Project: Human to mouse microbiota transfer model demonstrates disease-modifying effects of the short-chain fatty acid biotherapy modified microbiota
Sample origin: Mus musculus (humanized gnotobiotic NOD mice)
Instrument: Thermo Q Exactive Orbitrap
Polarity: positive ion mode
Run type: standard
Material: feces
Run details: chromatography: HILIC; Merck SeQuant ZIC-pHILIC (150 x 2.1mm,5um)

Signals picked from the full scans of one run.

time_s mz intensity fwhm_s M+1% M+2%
785 193.1424 2.3e5 11 - -
786 277.2299 6.9e5 75 - -
786 144.0657 2.8e5 16 - -
786 256.0592 2.2e5 30 - -
786 142.1171 1.8e5 30 - -
787 89.0710 4.8e5 70 - -
787 88.0756 3.0e5 19 - -
787 617.2197 2.8e5 13 - -
787 142.0867 1.5e5 21 - -
788 252.0483 2.1e5 29 - -
788 166.9750 1.8e5 22 - -
788 245.0826 1.6e5 11 - -
788 105.0741 1.5e5 18 - -
788 190.0132 1.4e5 12 - -
789 212.1168 5.0e5 27 - -
789 213.1782 2.2e5 15 - -
789 413.7912 1.2e5 26 - -
790 138.0553 5.1e5 20 - -
790 204.0097 4.3e5 17 - -
790 212.1232 3.9e5 32 - -
790 166.0682 2.6e5 15 - -
790 257.1500 2.0e5 89 - -
790 102.0551 1.9e5 15 - -
790 251.0546 1.9e5 27 - -
790 235.6891 1.6e5 6 - -
790 386.1547 1.5e5 6 - -
790 462.3500 1.4e5 9 - -
790 738.8131 1.4e5 8 - -
790 127.0867 1.1e5 21 - -
791 455.1673 2.5e5 16 - -
791 205.0903 2.3e5 15 - -
791 273.1448 2.3e5 11 - -
791 315.9816 2.1e5 16 - -
791 212.0151 1.7e5 11 - -
791 189.0390 1.6e5 10 - -
791 120.1021 1.6e5 11 - -
791 291.0865 1.2e5 31 - -
792 212.0616 5.0e5 21 - -
792 166.0725 2.5e5 8 - -
792 340.1924 2.4e5 7 - -
